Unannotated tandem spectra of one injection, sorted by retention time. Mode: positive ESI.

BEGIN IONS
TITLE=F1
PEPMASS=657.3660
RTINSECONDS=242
657.3661 100
END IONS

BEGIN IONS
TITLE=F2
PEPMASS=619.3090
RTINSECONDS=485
619.3078 100
499.3618 10
338.3327 3
END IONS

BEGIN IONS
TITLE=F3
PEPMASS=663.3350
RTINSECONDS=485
663.3336 100
543.3840 6
END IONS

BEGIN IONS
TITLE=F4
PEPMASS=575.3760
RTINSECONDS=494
575.3756 100
382.3727 4
END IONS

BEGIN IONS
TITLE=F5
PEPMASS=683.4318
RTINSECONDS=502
683.4345 100
END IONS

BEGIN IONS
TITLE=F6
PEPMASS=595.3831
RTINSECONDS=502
595.3818 100
509.2696 5
END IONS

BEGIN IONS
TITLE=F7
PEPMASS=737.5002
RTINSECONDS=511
737.5004 100
END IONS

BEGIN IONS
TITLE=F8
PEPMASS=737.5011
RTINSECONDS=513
737.4995 100
END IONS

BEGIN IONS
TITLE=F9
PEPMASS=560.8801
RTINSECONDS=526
419.2219 26
377.2199 36
334.1953 32
333.1862 41
289.1652 41
287.1461 29
243.1201 26
232.1282 45
221.1362 33
188.1049 28
177.1120 50
175.0946 28
166.0881 69
144.0770 39
133.0862 100
END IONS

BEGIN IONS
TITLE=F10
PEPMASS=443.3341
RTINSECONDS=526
443.3347 100
309.2771 17
END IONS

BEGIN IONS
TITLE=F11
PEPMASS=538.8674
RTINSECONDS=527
525.2811 23
481.2475 16
421.2362 23
419.2238 19
399.2656 19
378.2198 20
377.2123 48
340.3184 24
334.1946 26
333.1894 55
289.1615 19
283.2646 23
271.2552 21
265.1633 23
221.1398 43
188.0996 27
178.1146 23
177.1113 93
166.0878 47
144.0779 66
133.0846 100
124.0796 16
END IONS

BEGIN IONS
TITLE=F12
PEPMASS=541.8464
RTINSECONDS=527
541.8459 100
539.3411 2
385.2554 3
378.2246 3
377.2156 3
371.2406 2
340.3211 3
333.1862 5
283.2615 4
225.0056 4
222.1444 2
188.0984 2
177.1131 4
166.0895 6
144.0783 3
133.0837 6
END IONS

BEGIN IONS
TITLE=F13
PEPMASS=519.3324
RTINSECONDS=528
519.3327 100
517.3701 17
516.8213 3
516.3334 2
481.2737 2
463.2544 2
437.2350 1
419.2271 1
413.2828 3
377.2131 4
375.2047 1
359.2057 2
357.2040 2
333.1893 7
289.1609 3
188.1021 4
177.1102 4
162.9909 2
144.0762 5
133.0860 6
END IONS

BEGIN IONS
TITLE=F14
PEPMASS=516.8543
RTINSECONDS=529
505.3347 17
481.2666 19
421.2430 20
419.2261 18
399.2816 17
377.2146 84
375.2041 29
333.1865 81
289.1625 34
287.1481 19
222.1427 16
221.1350 23
188.1009 36
177.1132 98
166.0891 54
155.0946 21
144.0769 78
133.0865 100
124.0820 32
117.0913 27
END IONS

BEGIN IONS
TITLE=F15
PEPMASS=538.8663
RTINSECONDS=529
377.2127 85
340.3178 68
333.1909 59
283.2607 45
177.1112 76
166.0885 88
144.0761 76
133.0841 100
END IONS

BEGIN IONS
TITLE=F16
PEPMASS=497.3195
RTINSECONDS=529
497.3197 100
494.8066 3
494.3064 2
481.2570 2
463.2482 1
437.2278 2
421.2261 1
419.2315 2
399.2821 1
385.2523 1
377.2143 2
333.1874 3
289.1586 2
221.1373 3
199.0936 1
188.1062 1
177.1132 4
166.0902 1
144.0767 5
133.0857 6
102.0654 2
END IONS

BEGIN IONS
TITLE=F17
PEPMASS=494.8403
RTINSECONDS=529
482.2562 12
481.2611 11
463.2528 14
435.2173 10
421.2447 18
419.2229 21
377.2127 56
375.1986 17
334.1892 15
333.1868 52
331.1754 10
290.1685 10
289.1629 25
277.0988 10
221.1390 23
188.1035 15
177.1117 65
166.0888 30
144.0769 40
133.0851 100
END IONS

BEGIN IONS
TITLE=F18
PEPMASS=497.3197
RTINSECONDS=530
497.3190 100
495.3203 1
494.8093 1
494.3097 3
482.2650 1
472.2931 1
435.2243 1
421.2407 1
419.2223 1
413.2878 1
399.2730 2
377.2149 4
333.1879 3
289.1641 3
221.1391 1
188.1052 1
177.1119 3
166.0891 2
144.0751 4
134.0895 2
133.0850 5
END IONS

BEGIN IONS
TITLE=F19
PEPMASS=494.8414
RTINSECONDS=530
481.2541 46
472.2988 17
463.2524 18
443.2999 16
427.2094 16
419.2214 26
399.2724 15
378.2153 22
377.2134 48
375.2047 31
333.1878 32
331.1678 18
289.1605 33
221.1366 48
188.1032 16
177.1122 100
166.0908 39
155.0994 17
144.0759 40
134.0897 18
133.0860 99
END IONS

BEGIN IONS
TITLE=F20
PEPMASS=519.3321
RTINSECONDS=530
519.3317 100
517.3722 27
516.8221 4
472.2995 4
385.2635 5
377.2159 7
375.2198 5
359.2124 8
333.1909 10
289.1645 5
233.0666 5
177.1137 8
144.0772 4
133.0843 10
END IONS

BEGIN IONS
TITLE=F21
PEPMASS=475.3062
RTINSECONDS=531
475.3057 100
473.3455 11
472.8022 2
472.3029 2
413.2888 2
377.2183 2
334.1897 2
333.1870 5
289.1573 3
287.1446 2
221.1377 2
188.1014 1
177.1115 5
166.0899 3
144.0764 5
133.0860 4
117.0881 1
END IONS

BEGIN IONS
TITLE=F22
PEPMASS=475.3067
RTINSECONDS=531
475.3058 100
473.8046 2
473.3435 11
472.7938 4
472.2910 3
463.2494 2
437.2374 3
419.2231 4
393.2035 2
377.2136 4
333.1893 6
290.1629 2
289.1622 4
221.1361 4
199.0930 2
188.1020 2
177.1096 9
166.0906 4
144.0768 2
133.0848 6
END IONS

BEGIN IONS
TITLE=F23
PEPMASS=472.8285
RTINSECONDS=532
457.3110 14
419.2231 20
413.2866 13
399.2657 13
393.2062 20
378.2166 15
377.2130 37
333.1871 48
331.1914 17
289.1624 33
233.0678 13
221.1371 20
188.0999 27
178.1131 13
177.1114 37
166.0883 29
144.0761 82
133.0860 100
END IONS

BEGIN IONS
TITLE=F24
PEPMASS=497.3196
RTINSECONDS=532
497.3181 100
377.2179 9
333.1883 5
177.1124 7
166.0892 5
144.0792 6
END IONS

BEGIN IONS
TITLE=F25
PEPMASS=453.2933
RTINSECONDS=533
453.2931 100
451.2852 3
450.7824 3
437.2360 2
419.2249 2
377.2144 2
333.1885 4
221.1280 2
177.1111 2
144.0763 3
134.0867 2
133.0863 3
END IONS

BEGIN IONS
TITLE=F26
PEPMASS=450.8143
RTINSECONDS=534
437.2322 10
428.2656 6
375.2011 7
370.2990 30
369.2975 100
333.1872 9
289.1646 21
233.0730 6
221.1367 7
177.1121 16
144.0759 11
133.0857 16
END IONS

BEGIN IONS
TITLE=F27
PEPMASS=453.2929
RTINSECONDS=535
453.2920 100
450.2897 13
437.2426 11
371.3014 19
370.2980 14
369.2946 15
133.0893 10
END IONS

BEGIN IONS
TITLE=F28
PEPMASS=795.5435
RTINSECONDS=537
795.5424 100
177.1149 2
END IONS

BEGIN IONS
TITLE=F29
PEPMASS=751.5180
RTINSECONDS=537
751.5179 100
751.3380 1
END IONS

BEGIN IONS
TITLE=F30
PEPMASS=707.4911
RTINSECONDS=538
707.4918 100
END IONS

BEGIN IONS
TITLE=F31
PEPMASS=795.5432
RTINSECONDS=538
795.5425 100
707.4910 4
END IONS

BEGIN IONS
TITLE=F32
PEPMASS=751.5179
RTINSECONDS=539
751.5166 100
133.0875 1
END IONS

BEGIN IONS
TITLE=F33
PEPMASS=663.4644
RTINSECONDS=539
663.4658 100
END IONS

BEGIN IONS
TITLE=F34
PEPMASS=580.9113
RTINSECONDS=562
447.2909 100
389.2495 49
331.2109 77
END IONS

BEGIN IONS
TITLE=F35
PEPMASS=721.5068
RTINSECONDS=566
721.5065 100
283.2644 2
END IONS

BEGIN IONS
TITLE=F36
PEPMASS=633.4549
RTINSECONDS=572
633.4542 100
283.2565 1
END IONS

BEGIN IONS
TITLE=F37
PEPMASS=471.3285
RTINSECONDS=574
471.3293 100
307.1067 6
251.0437 5
END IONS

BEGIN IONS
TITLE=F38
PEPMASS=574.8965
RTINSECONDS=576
573.3922 46
333.1890 26
221.1340 32
177.1136 96
166.0915 56
146.0892 28
144.0754 100
133.0865 62
102.0656 35
END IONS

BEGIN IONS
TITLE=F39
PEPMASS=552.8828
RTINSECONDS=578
421.2328 37
377.2130 43
221.1399 80
177.1119 100
166.0887 57
144.0771 38
133.0848 83
END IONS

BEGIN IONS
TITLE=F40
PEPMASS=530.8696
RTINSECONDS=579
427.2995 32
419.2288 26
377.2105 34
333.1848 43
289.1597 43
188.0988 24
177.1111 70
166.0886 42
144.0741 63
133.0851 100
124.0789 23
117.0913 28
END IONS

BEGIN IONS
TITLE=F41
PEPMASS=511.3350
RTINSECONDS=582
511.3330 100
437.2383 3
333.1846 4
289.1559 3
178.1186 4
177.1150 8
144.0748 8
133.0864 5
END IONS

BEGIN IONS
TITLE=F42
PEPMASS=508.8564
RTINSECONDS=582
421.2394 37
377.2180 66
333.1870 47
289.1676 37
188.1051 31
177.1111 100
166.0881 38
144.0791 53
133.0854 57
102.0681 40
END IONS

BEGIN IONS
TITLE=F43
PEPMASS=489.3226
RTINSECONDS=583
489.3204 100
487.3585 4
481.2568 4
437.2292 3
421.2332 4
377.2149 3
333.1929 3
177.1122 10
166.0914 4
144.0796 6
133.0845 5
END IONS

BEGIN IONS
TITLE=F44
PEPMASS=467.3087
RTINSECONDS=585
467.3069 100
377.2168 9
177.1104 9
144.0780 9
133.0866 24
END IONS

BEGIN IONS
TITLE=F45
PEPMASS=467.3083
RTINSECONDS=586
467.3069 100
377.2176 7
133.0862 6
END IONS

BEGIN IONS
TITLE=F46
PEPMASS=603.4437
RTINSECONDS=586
603.4434 100
END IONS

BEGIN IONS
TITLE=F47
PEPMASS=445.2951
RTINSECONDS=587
445.2968 100
443.3318 21
END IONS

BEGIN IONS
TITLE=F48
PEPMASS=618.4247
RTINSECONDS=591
618.4268 37
617.4240 100
END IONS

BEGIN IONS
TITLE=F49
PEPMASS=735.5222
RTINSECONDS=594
735.5222 100
END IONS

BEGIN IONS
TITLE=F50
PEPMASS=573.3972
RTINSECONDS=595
573.3959 100
END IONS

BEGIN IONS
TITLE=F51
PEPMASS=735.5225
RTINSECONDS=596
735.5218 100
END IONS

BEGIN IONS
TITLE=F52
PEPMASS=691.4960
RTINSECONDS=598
691.4952 100
END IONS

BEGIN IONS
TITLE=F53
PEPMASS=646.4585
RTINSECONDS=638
646.4563 48
645.4541 100
END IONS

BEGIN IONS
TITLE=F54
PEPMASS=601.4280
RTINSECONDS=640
601.4272 100
END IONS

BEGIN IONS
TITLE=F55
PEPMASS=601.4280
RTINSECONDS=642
601.4272 100
END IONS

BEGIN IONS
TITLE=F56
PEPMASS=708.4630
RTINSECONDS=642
708.4594 100
377.2115 5
188.1017 6
177.1110 5
166.0917 4
144.0773 13
133.0886 9
END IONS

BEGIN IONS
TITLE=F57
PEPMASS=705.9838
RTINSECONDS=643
377.2137 30
232.1391 44
221.1312 31
199.1261 30
178.1148 26
177.1119 83
166.0935 61
144.0746 77
133.0871 100
END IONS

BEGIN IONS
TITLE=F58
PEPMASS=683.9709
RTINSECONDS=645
421.2485 70
377.2209 52
232.1275 40
188.1011 37
177.1114 100
166.0882 85
144.0748 64
133.0880 86
END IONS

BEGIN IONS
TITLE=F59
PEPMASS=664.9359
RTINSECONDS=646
664.9366 100
377.2175 4
221.1369 5
210.1144 4
188.1007 3
177.1108 7
166.0869 7
144.0770 8
133.0855 7
END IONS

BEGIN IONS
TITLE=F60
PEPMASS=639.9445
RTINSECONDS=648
499.3590 27
377.2132 65
333.1910 31
210.1134 26
199.1012 25
177.1116 66
166.0883 70
146.0913 25
144.0760 100
133.0854 78
END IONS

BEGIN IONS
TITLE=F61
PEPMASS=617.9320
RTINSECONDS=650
615.4378 100
613.3403 29
569.3060 20
421.2477 22
377.2104 25
331.1844 20
289.1638 28
265.1602 26
261.1327 18
177.1131 42
166.0882 20
144.0747 42
133.0842 58
END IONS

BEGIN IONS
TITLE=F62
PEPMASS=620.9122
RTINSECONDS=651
620.9129 100
465.2696 3
463.2436 4
421.2412 4
377.2127 8
177.1100 9
166.0868 4
144.0780 4
133.0844 5
END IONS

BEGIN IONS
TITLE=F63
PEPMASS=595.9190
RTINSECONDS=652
377.2139 36
333.1856 52
221.1356 37
188.1012 53
177.1099 94
166.0898 71
155.0981 31
144.0752 64
133.0854 100
END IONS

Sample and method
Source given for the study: Homo sapiens
Acquired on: maXis
Material: child mattress dust
Health: no asthma
Data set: Mattress Dust
Tags: asthma
